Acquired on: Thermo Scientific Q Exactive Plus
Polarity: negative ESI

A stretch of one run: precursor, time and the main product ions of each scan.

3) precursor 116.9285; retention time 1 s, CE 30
{"peaks": [[69.014,9999],[96.106,4250],[97.438,6196]]}

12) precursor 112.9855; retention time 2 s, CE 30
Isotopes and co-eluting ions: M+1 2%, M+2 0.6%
{"peaks": [[50.157,3027],[50.816,2925],[51.701,2976],[55.506,2800],[58.134,3557],[66.075,3056],[68.927,9999],[85.267,3191],[94.011,2959],[97.440,6152]]}

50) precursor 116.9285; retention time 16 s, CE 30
{"peaks": [[58.347,4765],[62.776,5000],[69.014,9999],[69.018,7646],[91.255,4462],[96.584,4655],[97.439,8329],[101.684,5361],[106.651,4853]]}

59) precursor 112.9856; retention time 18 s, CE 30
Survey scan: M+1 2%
{"peaks": [[51.028,7402],[51.762,7529],[61.060,7402],[62.681,9999],[90.846,8134]]}

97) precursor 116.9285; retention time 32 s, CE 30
{"peaks": [[52.067,2622],[69.017,9999],[73.093,3361],[84.598,2881],[97.440,5380],[111.227,3425],[111.695,3103]]}

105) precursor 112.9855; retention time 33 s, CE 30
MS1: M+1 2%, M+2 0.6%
{"peaks": [[53.804,7201],[69.488,9516],[69.491,9999],[95.854,5688],[97.438,8637],[106.104,5883]]}

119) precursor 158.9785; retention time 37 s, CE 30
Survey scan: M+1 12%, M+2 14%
{"peaks": [[102.989,4589],[103.989,301],[130.983,9999],[131.984,627],[158.978,341]]}

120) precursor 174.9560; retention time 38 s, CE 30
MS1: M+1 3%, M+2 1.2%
{"peaks": [[118.966,2234],[146.961,9999],[174.956,855]]}

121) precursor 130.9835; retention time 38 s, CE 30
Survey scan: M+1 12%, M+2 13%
{"peaks": [[64.842,2062],[66.496,2269],[68.598,9999],[77.138,2030],[83.703,2375],[89.911,2058],[97.436,2798],[97.441,3503],[102.989,5732],[122.257,2278]]}

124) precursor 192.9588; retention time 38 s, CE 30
{"peaks": [[58.890,1637],[61.988,9999],[72.905,1802],[78.038,1770],[91.123,1636],[164.952,1800],[164.964,9799]]}

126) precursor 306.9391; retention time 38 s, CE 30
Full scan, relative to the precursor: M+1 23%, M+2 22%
{"peaks": [[61.988,5248],[130.983,2376],[132.981,1234],[146.960,793],[158.978,1465],[160.976,1150],[164.964,4812],[191.947,3230],[192.959,9999],[220.963,752]]}

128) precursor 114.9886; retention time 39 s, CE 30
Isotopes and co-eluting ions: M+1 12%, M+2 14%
{"peaks": [[59.267,7460],[60.527,8310],[63.125,8056],[70.591,9999],[79.381,7465]]}

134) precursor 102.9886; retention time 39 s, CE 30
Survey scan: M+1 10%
{"peaks": [[70.589,9999],[72.175,9721],[96.729,9042]]}

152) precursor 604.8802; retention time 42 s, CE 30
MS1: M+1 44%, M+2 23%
{"peaks": [[130.984,2212],[146.961,2751],[158.978,4768],[160.976,2790],[174.956,9999],[274.957,2568],[275.056,3911],[389.037,3835],[390.038,2605],[391.037,2279]]}

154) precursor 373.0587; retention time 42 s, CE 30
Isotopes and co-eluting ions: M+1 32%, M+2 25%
{"peaks": [[102.989,665],[130.983,6357],[145.098,397],[157.994,676],[158.978,9999],[159.980,377],[214.057,365],[231.084,1739],[259.078,2768],[373.059,3071]]}

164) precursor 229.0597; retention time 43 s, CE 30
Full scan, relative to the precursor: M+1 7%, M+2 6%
{"peaks": [[145.098,9999]]}

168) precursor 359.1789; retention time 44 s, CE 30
{"peaks": [[81.045,457],[145.098,1422],[146.961,352],[192.018,9999],[206.997,482],[247.062,327],[275.056,2424],[275.979,3379],[331.184,446],[359.179,2353]]}

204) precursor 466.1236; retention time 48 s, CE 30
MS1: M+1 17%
{"peaks": [[79.957,398],[124.007,9999]]}

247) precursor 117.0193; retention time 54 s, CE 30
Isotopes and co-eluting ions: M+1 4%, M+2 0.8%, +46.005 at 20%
{"peaks": [[97.439,9999]]}

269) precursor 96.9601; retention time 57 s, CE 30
{"peaks": [[78.959,271],[79.957,433],[96.960,9999]]}

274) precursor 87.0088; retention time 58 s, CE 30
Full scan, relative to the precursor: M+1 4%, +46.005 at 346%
{"peaks": [[54.660,309],[59.014,348],[69.534,734],[87.009,9999]]}

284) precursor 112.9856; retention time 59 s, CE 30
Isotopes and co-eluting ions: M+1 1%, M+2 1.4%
{"peaks": [[56.061,9999],[60.512,9906],[68.356,9848]]}

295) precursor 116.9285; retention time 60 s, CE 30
{"peaks": [[69.676,9999],[76.371,4484]]}

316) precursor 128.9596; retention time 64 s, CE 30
{"peaks": [[87.205,9755],[88.154,9267],[120.551,9999]]}

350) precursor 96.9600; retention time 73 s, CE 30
{"peaks": [[78.959,1540],[79.957,419],[96.960,9999]]}

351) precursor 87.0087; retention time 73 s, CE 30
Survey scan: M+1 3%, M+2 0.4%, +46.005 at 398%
{"peaks": [[83.832,1654],[87.008,9999]]}

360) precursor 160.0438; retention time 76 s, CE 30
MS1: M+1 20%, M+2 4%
{"peaks": [[87.009,337],[88.040,514],[116.054,9999],[160.044,3764]]}

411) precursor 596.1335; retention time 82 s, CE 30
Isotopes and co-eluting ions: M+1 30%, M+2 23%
{"peaks": [[161.995,521],[180.065,842],[189.996,1448],[251.996,538],[279.007,1431],[307.002,2081],[325.012,952],[415.059,9999],[416.063,1341],[596.132,4091]]}

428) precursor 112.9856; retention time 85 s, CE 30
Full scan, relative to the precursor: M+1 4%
{"peaks": [[53.314,7406],[63.365,8217],[85.708,7319],[91.534,7958],[97.440,9999]]}

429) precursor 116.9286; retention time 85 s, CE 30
{"peaks": [[67.842,9999],[70.592,8451],[87.140,9823],[92.098,9374],[98.314,8720]]}

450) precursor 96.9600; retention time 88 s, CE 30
{"peaks": [[78.959,2685],[79.957,455],[96.960,9999]]}

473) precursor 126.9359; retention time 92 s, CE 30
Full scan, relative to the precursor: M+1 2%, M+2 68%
{"peaks": [[73.638,8017],[86.152,8969],[87.932,9291],[95.130,9140],[97.441,9584],[98.604,9335],[110.342,9999],[121.443,8388]]}

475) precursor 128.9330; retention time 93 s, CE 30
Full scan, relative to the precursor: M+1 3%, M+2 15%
{"peaks": [[71.567,9999],[85.091,9071],[97.437,9672]]}

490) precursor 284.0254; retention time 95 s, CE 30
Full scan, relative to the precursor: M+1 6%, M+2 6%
{"peaks": [[68.914,797],[98.957,2507],[114.952,1997],[142.946,3552],[168.041,353],[210.025,675],[228.036,1431],[256.030,9999],[257.033,584],[284.025,655]]}

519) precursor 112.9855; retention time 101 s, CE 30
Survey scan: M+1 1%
{"peaks": [[55.311,6454],[59.679,7973],[59.699,8153],[64.449,6567],[70.294,9999],[87.633,7187],[108.902,8324]]}

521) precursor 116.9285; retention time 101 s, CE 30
{"peaks": [[66.553,5971],[67.301,6694],[69.627,9999],[74.813,5712],[74.937,6747]]}

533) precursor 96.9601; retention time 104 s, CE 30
{"peaks": [[78.959,4709],[79.957,491],[96.960,9999]]}

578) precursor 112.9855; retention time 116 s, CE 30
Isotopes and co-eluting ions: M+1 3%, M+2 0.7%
{"peaks": [[52.963,8827],[58.056,8051],[61.895,7631],[70.944,9320],[74.100,7363],[74.941,8798],[97.994,8710],[99.029,9999],[106.030,9408],[107.916,9389]]}

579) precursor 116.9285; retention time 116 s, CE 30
{"peaks": [[57.520,9027],[70.591,8007],[70.644,9999],[70.943,9740],[92.537,8564],[106.018,8568],[112.626,7245]]}

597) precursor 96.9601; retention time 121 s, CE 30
{"peaks": [[78.959,5961],[79.957,425],[96.960,9999]]}

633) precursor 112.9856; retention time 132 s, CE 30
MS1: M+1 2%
{"peaks": [[68.502,7499],[71.206,7426],[92.530,7773],[95.493,9999],[106.714,9179]]}

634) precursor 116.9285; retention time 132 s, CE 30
{"peaks": [[50.202,8666],[54.344,7504],[64.156,8066],[74.686,8022],[84.736,9999],[87.358,8676],[97.437,8900],[97.443,9359]]}

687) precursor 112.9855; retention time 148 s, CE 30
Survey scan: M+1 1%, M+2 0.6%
{"peaks": [[55.234,9750],[74.018,9999]]}

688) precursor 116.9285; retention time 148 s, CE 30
{"peaks": [[53.256,8593],[71.738,9999],[91.193,9955],[112.789,8759]]}

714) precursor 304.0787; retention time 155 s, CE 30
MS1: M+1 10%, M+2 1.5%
{"peaks": [[61.988,9999]]}

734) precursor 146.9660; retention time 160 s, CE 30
{"peaks": [[58.959,303],[61.988,9999],[87.008,420],[87.925,719],[99.009,404],[102.949,1324],[129.020,440]]}

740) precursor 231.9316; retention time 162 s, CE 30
{"peaks": [[72.009,499],[94.030,468],[99.926,978],[106.981,1036],[115.921,903],[124.040,3762],[147.045,2418],[164.072,9999],[175.942,788],[187.942,767]]}

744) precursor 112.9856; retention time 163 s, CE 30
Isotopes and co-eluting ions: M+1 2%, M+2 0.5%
{"peaks": [[58.901,7597],[67.524,7245],[80.628,8114],[94.189,9999],[97.438,8442]]}

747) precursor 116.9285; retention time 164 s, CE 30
{"peaks": [[51.339,8481],[53.983,9184],[80.359,7548],[83.261,8363],[97.440,9247],[99.342,9999]]}

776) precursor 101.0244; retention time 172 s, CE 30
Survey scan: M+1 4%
{"peaks": [[97.440,9999]]}

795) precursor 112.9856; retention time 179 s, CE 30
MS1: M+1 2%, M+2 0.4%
{"peaks": [[62.855,6733],[64.082,7079],[64.447,7275],[87.703,8051],[94.509,7904],[95.673,7455],[97.437,9999],[102.523,7314]]}

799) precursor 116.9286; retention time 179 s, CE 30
{"peaks": [[50.488,8832],[61.767,9999],[78.531,9301],[80.113,9535],[80.945,8993],[102.494,9291]]}

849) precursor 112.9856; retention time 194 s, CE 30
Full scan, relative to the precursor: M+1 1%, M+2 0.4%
{"peaks": [[58.695,9999],[62.938,8124],[100.439,7460]]}

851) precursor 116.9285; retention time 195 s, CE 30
{"peaks": [[76.367,9486],[80.530,9999],[84.473,9970],[114.983,9589]]}

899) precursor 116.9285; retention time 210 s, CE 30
{"peaks": [[51.136,7939],[59.743,8974],[74.465,7123],[97.441,9999]]}

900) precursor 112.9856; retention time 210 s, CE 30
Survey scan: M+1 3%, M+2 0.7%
{"peaks": [[53.410,9584],[55.901,9438],[62.395,9999],[69.474,9853],[71.773,9877]]}

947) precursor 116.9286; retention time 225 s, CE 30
{"peaks": [[51.513,4089],[65.310,3781],[68.904,7353],[68.907,9999],[97.439,7133],[105.140,4172]]}

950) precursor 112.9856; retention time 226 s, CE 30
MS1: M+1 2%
{"peaks": [[52.118,5029],[52.541,4650],[61.681,4821],[67.272,4482],[68.984,9335],[68.987,9999],[78.723,5195],[86.615,4799],[97.441,8715],[100.209,4521]]}

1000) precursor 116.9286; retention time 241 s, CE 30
{"peaks": [[52.737,8393],[70.772,9999]]}

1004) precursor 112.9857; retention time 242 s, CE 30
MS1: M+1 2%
{"peaks": [[70.597,9999],[71.266,9955],[85.184,8925],[98.218,9896]]}

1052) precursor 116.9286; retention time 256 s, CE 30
{"peaks": [[62.546,9999],[63.495,7900]]}

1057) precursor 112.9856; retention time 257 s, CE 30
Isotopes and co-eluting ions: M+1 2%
{"peaks": [[68.985,9999],[73.953,3110],[97.440,7240],[100.447,2732]]}

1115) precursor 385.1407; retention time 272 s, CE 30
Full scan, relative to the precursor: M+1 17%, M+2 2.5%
{"peaks": [[72.993,349],[119.050,330],[135.045,1037],[163.040,2058],[181.051,9999],[203.032,492]]}

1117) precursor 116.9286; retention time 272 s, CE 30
{"peaks": [[83.772,9999],[90.664,9989]]}

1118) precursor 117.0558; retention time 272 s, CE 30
{"peaks": [[55.161,9999],[58.118,8764],[75.301,8119],[111.168,9730]]}

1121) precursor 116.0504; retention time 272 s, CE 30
{"peaks": [[51.092,8656],[94.120,9999]]}

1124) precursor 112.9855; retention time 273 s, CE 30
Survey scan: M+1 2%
{"peaks": [[71.290,9184],[94.198,9999]]}

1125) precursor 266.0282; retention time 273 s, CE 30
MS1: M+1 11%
{"peaks": [[61.988,9999],[119.050,310],[135.045,660],[146.046,350],[163.040,764],[181.050,4406],[266.028,2348]]}

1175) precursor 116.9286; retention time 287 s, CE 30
{"peaks": [[54.482,6938],[64.101,7914],[115.199,9999]]}

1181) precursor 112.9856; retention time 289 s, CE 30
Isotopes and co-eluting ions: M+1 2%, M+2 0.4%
{"peaks": [[50.916,8251],[56.015,8900],[64.040,7851],[64.893,8012],[75.105,9018],[78.883,9164],[90.070,8134],[97.948,9999],[107.887,9579],[107.980,7997]]}

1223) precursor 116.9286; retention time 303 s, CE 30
{"peaks": [[54.617,9389],[63.946,9540],[63.953,9579],[66.723,9013],[69.204,9032],[75.726,8886],[83.055,9076],[105.671,9999]]}

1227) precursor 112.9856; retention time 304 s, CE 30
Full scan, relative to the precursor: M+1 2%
{"peaks": [[59.810,8481],[95.203,9999]]}

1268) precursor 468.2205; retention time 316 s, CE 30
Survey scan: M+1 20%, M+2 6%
{"peaks": [[61.988,8959],[67.962,4631],[130.087,2641],[199.182,1515],[243.171,9999],[244.175,845],[285.181,1232],[315.194,7143],[387.213,1064],[405.224,9335]]}

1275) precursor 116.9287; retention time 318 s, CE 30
{"peaks": [[55.073,2004],[68.410,9999],[88.754,3051],[90.854,2206],[97.437,3132],[103.053,1974]]}

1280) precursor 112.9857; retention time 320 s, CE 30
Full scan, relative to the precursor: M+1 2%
{"peaks": [[64.674,9999]]}

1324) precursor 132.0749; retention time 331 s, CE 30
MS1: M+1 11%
{"peaks": [[61.211,3083],[62.698,3371],[68.335,8227],[68.339,7280],[88.931,3313],[97.438,9999]]}

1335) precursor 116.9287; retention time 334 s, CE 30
{"peaks": [[52.721,9765],[53.920,9701],[56.583,9633],[63.329,7929],[63.649,8119],[73.081,9999]]}

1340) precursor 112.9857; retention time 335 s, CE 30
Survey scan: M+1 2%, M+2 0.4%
{"peaks": [[52.989,8539],[54.928,9101],[57.978,8774],[60.091,8627],[73.080,8442],[74.070,8329],[92.893,8554],[95.943,9999],[96.865,9330],[104.910,9281]]}

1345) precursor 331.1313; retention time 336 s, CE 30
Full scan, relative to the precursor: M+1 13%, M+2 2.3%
{"peaks": [[61.988,9999],[127.051,449],[130.087,403],[145.062,5844],[268.135,5073],[287.808,345]]}

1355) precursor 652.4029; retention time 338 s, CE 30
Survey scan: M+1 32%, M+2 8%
{"peaks": [[61.988,9999]]}

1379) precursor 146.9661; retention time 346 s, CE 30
{"peaks": [[61.988,9999],[73.076,343],[87.925,754],[90.934,399],[102.949,2163],[123.947,451]]}

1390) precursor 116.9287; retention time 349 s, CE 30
{"peaks": [[77.053,9613],[98.926,9120],[103.365,9999]]}

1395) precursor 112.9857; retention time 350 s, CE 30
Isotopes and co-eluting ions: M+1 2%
{"peaks": [[56.125,8656],[59.116,8334],[69.908,9125],[71.463,8608],[74.570,9687],[76.382,8246],[98.171,9999]]}

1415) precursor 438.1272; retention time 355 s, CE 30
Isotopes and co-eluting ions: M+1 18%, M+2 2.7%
{"peaks": [[61.988,9999],[68.032,550]]}

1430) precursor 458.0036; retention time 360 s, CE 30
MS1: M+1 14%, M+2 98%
{"peaks": [[61.988,9999],[67.984,313]]}

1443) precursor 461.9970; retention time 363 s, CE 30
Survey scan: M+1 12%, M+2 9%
{"peaks": [[61.988,9999]]}

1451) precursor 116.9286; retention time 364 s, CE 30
{"peaks": [[61.920,9110],[77.331,9999],[96.205,8700],[100.791,9823]]}

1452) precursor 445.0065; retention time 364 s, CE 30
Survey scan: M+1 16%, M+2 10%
{"peaks": [[61.988,555],[113.945,467],[361.028,898],[363.025,637],[399.002,9999]]}

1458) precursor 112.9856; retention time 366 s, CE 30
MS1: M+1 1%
{"peaks": [[64.441,6537],[85.606,6049],[90.953,6205],[97.439,9999]]}

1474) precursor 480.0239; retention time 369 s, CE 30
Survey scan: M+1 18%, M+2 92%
{"peaks": [[51.912,774],[84.009,9999],[225.185,972],[395.008,2651]]}

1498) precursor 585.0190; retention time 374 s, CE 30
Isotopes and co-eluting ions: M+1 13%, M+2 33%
{"peaks": [[79.957,615],[107.050,1687],[187.007,9999],[188.011,402],[189.003,470]]}

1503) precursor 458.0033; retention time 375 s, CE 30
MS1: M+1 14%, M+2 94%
{"peaks": [[61.988,9999]]}

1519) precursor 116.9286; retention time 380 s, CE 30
{"peaks": [[63.426,8417],[69.024,7348],[74.205,9999],[77.102,7856]]}

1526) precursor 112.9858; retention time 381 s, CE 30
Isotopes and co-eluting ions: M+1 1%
{"peaks": [[59.401,9999],[72.048,8031],[99.945,9838],[104.821,7865]]}

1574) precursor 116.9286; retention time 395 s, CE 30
{"peaks": [[53.630,9999],[56.864,8471],[67.849,9174],[83.352,8656],[97.441,7787]]}

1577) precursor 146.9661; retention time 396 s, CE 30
{"peaks": [[61.988,9999],[87.925,748],[102.949,1311]]}

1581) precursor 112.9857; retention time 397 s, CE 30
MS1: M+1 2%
{"peaks": [[52.753,8940],[53.095,7509],[82.202,9999],[97.439,9477]]}

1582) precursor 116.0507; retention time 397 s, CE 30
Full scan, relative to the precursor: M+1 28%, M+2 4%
{"peaks": [[65.498,7475],[82.363,7948],[87.869,7729],[97.145,9999],[101.447,7841]]}

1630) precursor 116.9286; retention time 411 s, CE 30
{"peaks": [[52.539,9999],[56.084,6718],[59.443,6948],[60.740,7118],[67.500,7114],[70.753,8656],[75.457,7885],[97.669,9486],[106.595,7636],[107.658,7382]]}

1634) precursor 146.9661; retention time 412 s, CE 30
{"peaks": [[61.988,9999],[87.925,496],[102.949,1268],[123.946,304]]}

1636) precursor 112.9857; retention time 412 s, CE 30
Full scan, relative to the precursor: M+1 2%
{"peaks": [[53.547,6547],[55.879,6503],[56.834,7094],[80.686,6850],[97.441,9999]]}

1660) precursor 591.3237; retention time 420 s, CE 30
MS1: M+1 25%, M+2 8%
{"peaks": [[55.788,1196],[62.458,1687],[67.775,2636],[67.779,9999],[75.409,1262],[83.416,1294],[88.293,1368],[97.438,6220],[249.272,1366],[353.385,1433]]}

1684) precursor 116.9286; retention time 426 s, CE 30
{"peaks": [[66.342,9999],[113.540,7265]]}

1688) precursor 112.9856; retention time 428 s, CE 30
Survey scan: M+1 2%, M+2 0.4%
{"peaks": [[56.600,6493],[58.835,6474],[62.977,7875],[67.287,6874],[68.103,9999],[86.737,6440],[94.666,7768]]}

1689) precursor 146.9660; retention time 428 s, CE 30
{"peaks": [[61.988,9999],[87.925,584],[102.949,832]]}

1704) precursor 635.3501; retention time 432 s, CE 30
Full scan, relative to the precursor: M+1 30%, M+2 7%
{"peaks": [[58.993,3813],[61.988,9999],[116.902,3484],[304.802,4709],[432.885,3811],[608.681,4140]]}

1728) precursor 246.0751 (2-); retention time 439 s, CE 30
{"peaks": [[96.960,6376],[97.440,206],[204.085,224],[246.075,9999],[395.190,1205],[396.192,262]]}

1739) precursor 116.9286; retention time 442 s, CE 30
{"peaks": [[50.533,7265],[66.355,7089],[88.623,7631],[103.911,9999]]}

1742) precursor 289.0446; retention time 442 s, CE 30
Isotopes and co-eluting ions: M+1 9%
{"peaks": [[61.988,9999],[158.061,601],[186.056,351],[204.067,4362],[289.045,2519]]}

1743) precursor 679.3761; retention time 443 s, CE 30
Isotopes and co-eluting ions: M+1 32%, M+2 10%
{"peaks": [[61.988,9999],[69.942,2768],[161.952,3278],[226.838,3486]]}

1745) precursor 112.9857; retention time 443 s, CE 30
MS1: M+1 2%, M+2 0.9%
{"peaks": [[52.601,8798],[64.951,7450],[70.394,9999],[70.614,8178]]}

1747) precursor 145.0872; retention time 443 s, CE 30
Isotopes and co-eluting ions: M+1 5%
{"peaks": [[59.014,9999],[61.740,680],[104.165,693],[125.705,551],[145.087,1889]]}

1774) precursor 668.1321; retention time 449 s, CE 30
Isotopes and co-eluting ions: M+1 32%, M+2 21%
{"peaks": [[103.920,826],[217.990,1432],[260.002,779],[275.996,719],[331.986,856],[461.045,447],[462.051,712],[463.059,9999],[464.064,628],[495.050,2063]]}

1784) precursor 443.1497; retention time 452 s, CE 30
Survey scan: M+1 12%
{"peaks": [[67.903,605],[96.959,129],[108.115,102],[148.028,113],[149.035,138],[150.039,105],[167.991,133],[168.999,2041],[170.002,821],[443.149,9999]]}

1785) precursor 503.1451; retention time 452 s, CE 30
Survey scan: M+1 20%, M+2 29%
{"peaks": [[61.988,9999],[67.899,1407],[67.903,478],[440.150,364]]}

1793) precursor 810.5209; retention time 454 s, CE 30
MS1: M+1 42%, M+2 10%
{"peaks": [[61.988,9999]]}

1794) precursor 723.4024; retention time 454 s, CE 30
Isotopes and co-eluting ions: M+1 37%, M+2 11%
{"peaks": [[61.988,9999],[66.080,3706],[94.114,3401],[109.081,3318]]}

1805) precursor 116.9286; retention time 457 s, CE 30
{"peaks": [[58.942,9823],[59.012,9999],[59.028,8402],[60.043,8359],[67.919,8481],[80.879,9564],[87.905,8432],[94.929,8837],[113.925,9521],[114.920,8476]]}
